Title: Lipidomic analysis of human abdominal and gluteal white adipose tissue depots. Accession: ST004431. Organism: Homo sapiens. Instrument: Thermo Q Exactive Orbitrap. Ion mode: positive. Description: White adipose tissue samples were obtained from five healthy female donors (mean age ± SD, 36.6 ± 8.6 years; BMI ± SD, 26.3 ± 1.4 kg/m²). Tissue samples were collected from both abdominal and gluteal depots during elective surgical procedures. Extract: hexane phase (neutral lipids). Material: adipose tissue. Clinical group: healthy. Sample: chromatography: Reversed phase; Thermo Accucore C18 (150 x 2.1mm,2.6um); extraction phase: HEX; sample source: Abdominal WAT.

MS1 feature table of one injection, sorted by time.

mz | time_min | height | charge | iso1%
664.006 | 10.67 | 2.2e5 | - | -
668.620 | 10.67 | 2.1e5 | - | -
464.896 | 10.67 | 1.9e5 | - | -
1046.656 | 10.67 | 1.6e5 | - | -
385.874 | 10.67 | 1.2e5 | - | -
378.901 | 10.67 | 8.1e4 | - | -
835.524 | 10.71 | 4.4e5 | 1 | 80
355.070 | 10.71 | 1.5e5 | - | -
564.500 | 10.76 | 9.4e5 | - | -
547.473 | 10.76 | 7.4e5 | - | -
553.415 | 10.76 | 3.1e5 | - | -
549.919 | 10.76 | 1.1e5 | - | -
396.908 | 10.76 | 9.5e4 | - | -
582.510 | 10.81 | 1.8e6 | 1 | 39
608.526 | 10.81 | 1.6e6 | 1 | 42
587.466 | 10.81 | 1.1e6 | 1 | 37
613.481 | 10.81 | 6.7e5 | 1 | 63
337.274 | 10.81 | 1.5e5 | - | -
483.342 | 10.81 | 1.3e5 | - | -
578.448 | 10.81 | 1.1e5 | - | -
629.457 | 10.85 | 1.8e5 | - | -
533.455 | 10.85 | 1.7e5 | - | -
786.601 | 10.85 | 7.9e4 | - | -
522.526 | 10.89 | 3.2e5 | - | -
446.348 | 10.89 | 5.5e4 | - | -
369.429 | 10.94 | 1.2e5 | - | -
681.998 | 10.94 | 9.8e4 | - | -
284.870 | 10.94 | 8.4e4 | - | -
415.107 | 10.94 | 7.8e4 | - | -
453.863 | 10.94 | 7.6e4 | - | -
550.219 | 10.98 | 3.8e5 | 1 | 47
603.461 | 10.98 | 1.7e5 | - | -
270.280 | 10.98 | 6.2e4 | - | -
281.212 | 10.98 | 6.0e4 | - | -
905.837 | 10.98 | 5.9e4 | - | -
598.506 | 11.03 | 3.2e5 | 1 | 42
301.294 | 11.03 | 7.4e4 | - | -
483.379 | 11.03 | 6.5e4 | - | -
255.196 | 11.03 | 6.5e4 | - | -
639.497 | 11.07 | 1.0e6 | 1 | 35
655.472 | 11.07 | 1.9e5 | - | -
290.867 | 11.07 | 1.2e5 | - | -
642.532 | 11.07 | 1.1e5 | - | -
760.585 | 11.07 | 1.0e5 | - | -
417.804 | 11.07 | 8.5e4 | - | -
476.309 | 11.07 | 8.0e4 | - | -
532.387 | 11.07 | 7.4e4 | - | -
267.232 | 11.07 | 7.3e4 | - | -
792.673 | 11.07 | 6.7e4 | - | -
315.254 | 11.07 | 6.0e4 | - | -
546.456 | 11.12 | 4.2e5 | - | -
368.883 | 11.12 | 1.6e5 | - | -
927.674 | 11.12 | 1.1e5 | - | -
425.366 | 11.12 | 8.1e4 | - | -
328.358 | 11.12 | 7.4e4 | - | -
414.869 | 11.12 | 6.4e4 | - | -
483.844 | 11.12 | 6.3e4 | - | -
740.640 | 11.16 | 6.1e4 | - | -
538.521 | 11.21 | 8.4e5 | 1 | 37
560.503 | 11.21 | 5.6e5 | 1 | 38
520.510 | 11.21 | 2.3e5 | - | -
656.548 | 11.21 | 1.0e5 | - | -
461.830 | 11.21 | 9.9e4 | - | -
581.563 | 11.21 | 9.4e4 | - | -
408.231 | 11.21 | 9.3e4 | - | -
603.543 | 11.21 | 7.6e4 | - | -
682.365 | 11.21 | 6.3e4 | - | -
394.302 | 11.25 | 1.5e5 | - | -
461.365 | 11.25 | 8.2e4 | - | -
765.644 | 11.25 | 6.7e4 | - | -
711.598 | 11.25 | 5.9e4 | - | -
409.273 | 11.25 | 5.8e4 | - | -
608.527 | 11.29 | 9.7e5 | 1 | 39
613.482 | 11.29 | 6.3e5 | - | -
624.522 | 11.29 | 3.0e5 | 1 | 45
433.405 | 11.29 | 2.4e5 | - | -
629.478 | 11.29 | 2.0e5 | - | -
615.488 | 11.29 | 1.2e5 | - | -
575.466 | 11.29 | 1.1e5 | - | -
371.280 | 11.29 | 5.9e4 | - | -
550.630 | 11.38 | 1.1e5 | - | -
682.563 | 11.38 | 7.0e4 | - | -
794.651 | 11.38 | 6.1e4 | - | -
684.555 | 11.43 | 1.5e5 | - | -
736.610 | 11.43 | 9.8e4 | - | -
349.061 | 11.43 | 8.6e4 | - | -
374.064 | 11.43 | 6.3e4 | - | -
686.558 | 11.47 | 1.9e5 | 1 | 42
430.377 | 11.47 | 9.9e4 | - | -
623.455 | 11.47 | 6.0e4 | - | -
328.322 | 11.47 | 5.5e4 | - | -
658.542 | 11.52 | 6.8e5 | 1 | 41
663.497 | 11.52 | 4.4e5 | - | -
908.241 | 11.52 | 1.2e5 | - | -
909.242 | 11.52 | 1.1e5 | 1 | 79
622.542 | 11.52 | 9.2e4 | - | -
359.206 | 11.52 | 7.6e4 | - | -
446.349 | 11.52 | 5.1e4 | - | -
596.527 | 11.56 | 2.3e5 | - | -
601.482 | 11.56 | 2.0e5 | - | -
586.506 | 11.56 | 1.7e5 | - | -
591.461 | 11.56 | 1.1e5 | - | -
628.500 | 11.56 | 7.2e4 | - | -
491.430 | 11.56 | 6.3e4 | - | -
414.869 | 11.56 | 5.7e4 | - | -
838.750 | 11.56 | 5.6e4 | - | -
337.274 | 11.61 | 6.3e4 | - | -
848.274 | 11.65 | 1.1e6 | 1 | 78
475.311 | 11.65 | 5.9e4 | - | -
618.568 | 11.70 | 1.2e5 | - | -
436.872 | 11.70 | 1.2e5 | - | -
372.067 | 11.70 | 7.3e4 | - | -
386.879 | 11.70 | 6.6e4 | - | -
504.861 | 11.74 | 9.5e4 | - | -
709.826 | 11.74 | 7.2e4 | - | -
483.844 | 11.74 | 7.0e4 | - | -
284.911 | 11.74 | 6.6e4 | - | -
385.235 | 11.74 | 6.4e4 | - | -
919.816 | 11.74 | 6.3e4 | - | -
261.093 | 11.74 | 5.9e4 | - | -
582.595 | 11.78 | 1.3e6 | 1 | 41
575.491 | 11.78 | 3.6e5 | - | -
568.579 | 11.78 | 1.5e5 | - | -
270.280 | 11.78 | 9.9e4 | - | -
432.282 | 11.78 | 9.6e4 | - | -
301.901 | 11.78 | 7.6e4 | - | -
424.204 | 11.78 | 7.2e4 | - | -
746.565 | 11.78 | 6.8e4 | - | -
719.856 | 11.78 | 6.6e4 | - | -
342.869 | 11.78 | 6.3e4 | - | -
788.642 | 11.78 | 6.2e4 | - | -
479.263 | 11.83 | 8.9e4 | - | -
452.235 | 11.83 | 6.8e4 | - | -
495.835 | 11.83 | 6.8e4 | - | -
546.832 | 11.83 | 6.7e4 | - | -
391.108 | 11.83 | 6.6e4 | - | -
456.142 | 11.88 | 6.5e4 | - | -
670.562 | 11.92 | 2.4e5 | 1 | 41
675.517 | 11.92 | 1.2e5 | - | -
660.558 | 11.96 | 7.5e5 | 1 | 48
634.542 | 11.96 | 5.1e5 | - | -
665.513 | 11.96 | 4.5e5 | 1 | 48
638.573 | 11.96 | 4.4e5 | - | -
639.497 | 11.96 | 3.7e5 | - | -
417.804 | 11.96 | 6.5e4 | - | -
881.760 | 11.96 | 6.5e4 | - | -
710.474 | 12.01 | 9.0e5 | 1 | 48
657.469 | 12.01 | 2.7e5 | - | -
285.243 | 12.01 | 2.1e5 | - | -
676.530 | 12.01 | 1.9e5 | - | -
702.416 | 12.01 | 9.6e4 | - | -
640.588 | 12.01 | 9.1e4 | - | -
505.354 | 12.01 | 8.7e4 | - | -
454.866 | 12.01 | 7.9e4 | - | -
722.594 | 12.01 | 7.8e4 | - | -
457.274 | 12.01 | 7.3e4 | - | -
651.336 | 12.01 | 6.6e4 | - | -
605.456 | 12.05 | 9.3e5 | 1 | 42
406.281 | 12.05 | 6.4e5 | - | -
612.557 | 12.05 | 5.5e5 | - | -
744.171 | 12.05 | 3.4e5 | 1 | 70
633.490 | 12.05 | 3.3e5 | 1 | 41
549.489 | 12.05 | 3.1e5 | 1 | 37
311.258 | 12.05 | 2.9e5 | - | -
537.357 | 12.05 | 8.9e4 | - | -
860.597 | 12.05 | 8.7e4 | - | -
674.459 | 12.05 | 8.6e4 | - | -
500.396 | 12.05 | 8.5e4 | - | -
696.651 | 12.05 | 8.3e4 | - | -
863.754 | 12.05 | 8.0e4 | - | -
288.254 | 12.05 | 7.1e4 | - | -
824.768 | 12.05 | 6.3e4 | - | -
558.511 | 12.10 | 6.4e5 | - | -
607.474 | 12.10 | 1.8e5 | - | -
696.577 | 12.10 | 1.4e5 | - | -
702.537 | 12.10 | 1.2e5 | - | -
523.474 | 12.10 | 1.0e5 | - | -
283.227 | 12.10 | 7.2e4 | - | -
514.878 | 12.10 | 6.7e4 | - | -
710.594 | 12.14 | 1.3e5 | - | -
754.620 | 12.14 | 1.2e5 | - | -
339.290 | 12.19 | 5.7e5 | 1 | 20
601.523 | 12.19 | 5.7e5 | 1 | 39
680.564 | 12.19 | 3.7e5 | - | -
700.576 | 12.19 | 1.6e5 | - | -
728.606 | 12.19 | 1.2e5 | - | -
414.184 | 12.19 | 9.0e4 | - | -
866.780 | 12.19 | 7.8e4 | - | -
905.837 | 12.19 | 6.9e4 | - | -
657.487 | 12.23 | 1.6e6 | 1 | 40
664.589 | 12.23 | 7.7e5 | 1 | 43
685.520 | 12.23 | 5.0e5 | - | -
619.531 | 12.23 | 2.5e5 | - | -
689.533 | 12.23 | 1.6e5 | - | -
684.580 | 12.23 | 1.5e5 | - | -
459.303 | 12.23 | 9.0e4 | - | -
682.364 | 12.23 | 8.1e4 | - | -
425.366 | 12.23 | 7.5e4 | - | -
363.294 | 12.23 | 6.5e4 | - | -
436.343 | 12.27 | 1.1e6 | 1 | 30
337.274 | 12.27 | 8.4e5 | 1 | 21
575.504 | 12.27 | 7.9e5 | 1 | 40
521.383 | 12.27 | 3.1e5 | 1 | 34
564.500 | 12.27 | 2.5e5 | - | -
569.456 | 12.27 | 1.6e5 | - | -
266.173 | 12.27 | 8.3e4 | - | -
375.322 | 12.27 | 8.2e4 | - | -
433.332 | 12.27 | 8.1e4 | - | -
429.261 | 12.27 | 7.3e4 | - | -
513.420 | 12.27 | 7.2e4 | - | -
768.635 | 12.27 | 6.6e4 | - | -
313.274 | 12.32 | 1.1e6 | 1 | 17
600.521 | 12.32 | 9.7e5 | - | -
659.506 | 12.32 | 8.3e5 | 1 | 39
384.208 | 12.32 | 7.2e5 | 1 | 15
605.477 | 12.32 | 6.5e5 | 1 | 36
683.484 | 12.32 | 4.8e5 | - | -
593.515 | 12.32 | 2.4e5 | - | -
701.553 | 12.32 | 2.2e5 | - | -
621.450 | 12.32 | 2.1e5 | - | -
574.542 | 12.32 | 1.8e5 | - | -
647.466 | 12.32 | 1.8e5 | - | -
416.374 | 12.32 | 1.6e5 | - | -
352.247 | 12.32 | 1.5e5 | - | -
392.265 | 12.32 | 1.1e5 | - | -
524.542 | 12.36 | 2.1e5 | - | -
305.913 | 12.36 | 7.2e4 | - | -
337.236 | 12.36 | 7.0e4 | - | -
535.401 | 12.36 | 6.4e4 | - | -
934.809 | 12.41 | 2.9e5 | 1 | 70
939.764 | 12.41 | 2.8e5 | 1 | 65
550.557 | 12.41 | 2.5e5 | - | -
671.487 | 12.41 | 2.0e5 | - | -
442.302 | 12.41 | 1.1e5 | - | -
372.137 | 12.41 | 9.7e4 | - | -
703.546 | 12.41 | 9.2e4 | - | -
545.510 | 12.45 | 4.0e5 | - | -
577.482 | 12.45 | 1.9e5 | - | -
766.620 | 12.45 | 7.7e4 | - | -
359.206 | 12.45 | 7.1e4 | - | -
626.537 | 12.50 | 9.9e5 | 1 | 43
631.493 | 12.50 | 5.3e5 | 1 | 42
662.574 | 12.50 | 2.6e5 | 1 | 45
667.530 | 12.50 | 1.7e5 | - | -
908.792 | 12.50 | 1.5e5 | 1 | 64
452.235 | 12.50 | 7.9e4 | - | -
457.273 | 12.50 | 5.6e4 | - | -
551.553 | 12.58 | 1.8e5 | - | -
573.534 | 12.58 | 1.3e5 | - | -
982.260 | 12.58 | 1.2e5 | - | -
983.260 | 12.58 | 1.2e5 | - | -
373.296 | 12.58 | 6.9e4 | - | -
270.215 | 12.58 | 6.5e4 | - | -
486.380 | 12.58 | 6.5e4 | - | -
385.235 | 12.63 | 6.6e4 | - | -
932.794 | 12.63 | 6.5e4 | - | -
529.463 | 12.67 | 4.2e5 | - | -
597.487 | 12.67 | 4.1e5 | - | -
624.558 | 12.67 | 3.0e5 | 1 | 42
629.514 | 12.67 | 2.3e5 | - | -
317.116 | 12.67 | 8.8e4 | - | -
922.293 | 12.72 | 8.4e5 | 1 | 94
738.626 | 12.72 | 3.6e5 | 1 | 47
683.524 | 12.72 | 2.5e5 | 1 | 43
679.572 | 12.72 | 1.7e5 | - | -
568.429 | 12.72 | 1.4e5 | - | -
770.600 | 12.72 | 1.2e5 | - | -
446.889 | 12.72 | 7.8e4 | - | -
378.901 | 12.72 | 6.5e4 | - | -
719.856 | 12.72 | 6.3e4 | - | -
652.553 | 12.76 | 8.3e5 | 1 | 46
657.508 | 12.76 | 5.5e5 | - | -
603.498 | 12.76 | 4.0e5 | 1 | 45
658.512 | 12.76 | 3.9e5 | - | -
598.542 | 12.76 | 3.2e5 | 1 | 36
743.581 | 12.76 | 2.2e5 | 1 | 54
673.482 | 12.76 | 1.5e5 | - | -
680.584 | 12.76 | 1.3e5 | - | -
439.817 | 12.76 | 8.6e4 | - | -
699.498 | 12.76 | 6.8e4 | - | -
649.518 | 12.81 | 2.3e5 | - | -
717.565 | 12.81 | 1.3e5 | - | -
427.848 | 12.81 | 8.1e4 | - | -
644.563 | 12.85 | 3.7e5 | 1 | 36
795.613 | 12.85 | 2.8e5 | 1 | 49
769.597 | 12.85 | 2.5e5 | - | -
577.482 | 12.85 | 2.0e5 | - | -
678.568 | 12.90 | 3.8e5 | - | -
790.657 | 12.90 | 3.7e5 | 1 | 53
712.610 | 12.90 | 2.2e5 | 1 | 39
641.839 | 12.90 | 1.1e5 | - | -
704.011 | 12.90 | 9.1e4 | - | -
454.867 | 12.90 | 6.6e4 | - | -
764.641 | 12.94 | 4.7e5 | 1 | 54
704.584 | 12.94 | 4.7e5 | 1 | 46
614.536 | 12.94 | 2.6e5 | 1 | 40
714.589 | 12.94 | 2.4e5 | 1 | 42
662.574 | 12.94 | 1.9e5 | - | -
709.543 | 12.94 | 1.8e5 | 1 | 54
619.493 | 12.94 | 1.4e5 | - | -
507.139 | 12.94 | 9.3e4 | - | -
495.835 | 12.94 | 9.0e4 | - | -
412.854 | 12.94 | 8.5e4 | - | -
307.191 | 12.94 | 7.8e4 | - | -
709.826 | 12.94 | 6.9e4 | - | -
456.142 | 12.94 | 6.9e4 | - | -
315.254 | 12.94 | 6.5e4 | - | -
476.308 | 12.94 | 5.8e4 | - | -
419.353 | 12.98 | 9.5e5 | 1 | 27
531.479 | 12.98 | 8.3e5 | 1 | 35
562.521 | 12.98 | 4.3e5 | 1 | 42
618.546 | 12.98 | 1.2e5 | - | -
768.635 | 12.98 | 1.2e5 | - | -
454.294 | 12.98 | 8.8e4 | - | -
267.232 | 12.98 | 7.4e4 | - | -
439.873 | 12.98 | 6.7e4 | - | -
461.830 | 13.03 | 9.0e4 | - | -
514.878 | 13.03 | 7.6e4 | - | -
469.394 | 13.03 | 7.4e4 | - | -
628.499 | 13.03 | 7.0e4 | - | -
730.600 | 13.07 | 1.4e5 | - | -
640.555 | 13.07 | 1.1e5 | - | -
349.061 | 13.07 | 9.5e4 | - | -
794.651 | 13.07 | 8.7e4 | - | -
424.204 | 13.07 | 7.6e4 | - | -
270.215 | 13.07 | 6.6e4 | - | -
563.823 | 13.07 | 6.4e4 | - | -
513.420 | 13.07 | 6.3e4 | - | -
591.398 | 13.12 | 1.9e5 | - | -
728.608 | 13.12 | 9.8e4 | - | -
725.520 | 13.12 | 9.0e4 | - | -
328.358 | 13.12 | 8.2e4 | - | -
455.314 | 13.12 | 8.1e4 | - | -
255.196 | 13.12 | 7.0e4 | - | -
896.715 | 13.16 | 1.7e6 | 1 | 66
901.670 | 13.16 | 1.2e6 | 1 | 67
393.299 | 13.16 | 5.2e5 | - | -
861.678 | 13.16 | 2.8e5 | 1 | 69
924.745 | 13.16 | 2.6e5 | - | -
469.330 | 13.16 | 1.5e5 | - | -
530.516 | 13.16 | 1.2e5 | - | -
301.142 | 13.21 | 8.6e5 | - | -
252.998 | 13.21 | 6.8e4 | - | -
335.126 | 13.25 | 6.4e5 | - | -
441.299 | 13.25 | 3.6e5 | - | -
724.609 | 13.25 | 1.5e5 | 1 | 51
659.985 | 13.25 | 1.0e5 | - | -
417.347 | 13.25 | 1.0e5 | - | -
646.577 | 13.29 | 1.6e5 | - | -
808.667 | 13.29 | 1.0e5 | - | -
298.246 | 13.29 | 8.7e4 | - | -
552.198 | 13.29 | 8.3e4 | - | -
385.155 | 13.29 | 8.0e4 | - | -
701.411 | 13.29 | 7.2e4 | - | -
818.190 | 13.34 | 2.0e5 | 1 | 76
703.548 | 13.34 | 1.9e5 | - | -
742.621 | 13.34 | 1.5e5 | - | -
687.535 | 13.38 | 9.6e5 | 1 | 46
603.536 | 13.38 | 9.3e5 | 1 | 40
666.604 | 13.38 | 8.8e5 | 1 | 53
728.582 | 13.38 | 8.5e5 | - | -
729.586 | 13.38 | 7.1e5 | - | -
711.515 | 13.38 | 6.3e5 | 1 | 40
733.538 | 13.38 | 6.2e5 | 1 | 49
682.579 | 13.38 | 6.1e5 | - | -
621.547 | 13.38 | 3.2e5 | - | -
698.594 | 13.38 | 2.8e5 | 1 | 41
756.640 | 13.38 | 2.4e5 | 1 | 53
703.509 | 13.38 | 2.4e5 | - | -
377.327 | 13.38 | 9.9e4 | - | -
633.508 | 13.43 | 1.2e6 | 1 | 39
656.586 | 13.43 | 3.6e5 | - | -
630.559 | 13.43 | 2.9e5 | - | -
782.651 | 13.43 | 2.9e5 | 1 | 60
1176.213 | 13.43 | 1.9e5 | 1 | 89
407.284 | 13.43 | 1.4e5 | - | -
674.413 | 13.43 | 1.1e5 | - | -
429.261 | 13.43 | 1.0e5 | - | -
783.613 | 13.43 | 9.6e4 | - | -
681.998 | 13.43 | 9.2e4 | - | -
780.636 | 13.43 | 8.9e4 | - | -
514.377 | 13.43 | 8.8e4 | - | -
257.100 | 13.43 | 8.6e4 | - | -
266.173 | 13.43 | 8.4e4 | - | -
667.528 | 13.47 | 1.7e6 | 1 | 43
649.481 | 13.47 | 4.1e5 | 1 | 41
753.488 | 13.47 | 3.2e5 | - | -
683.501 | 13.47 | 2.7e5 | - | -
666.568 | 13.47 | 1.6e5 | - | -
642.568 | 13.47 | 9.6e4 | - | -
879.748 | 13.47 | 9.5e4 | - | -
285.207 | 13.47 | 9.4e4 | - | -
577.520 | 13.52 | 1.7e6 | 1 | 44
685.499 | 13.52 | 1.5e6 | 1 | 40
313.274 | 13.52 | 1.4e6 | 1 | 21
656.562 | 13.52 | 1.1e6 | - | -
703.569 | 13.52 | 7.5e5 | - | -
664.587 | 13.52 | 7.3e5 | 1 | 39
698.615 | 13.52 | 7.2e5 | - | -
641.589 | 13.52 | 5.5e5 | - | -
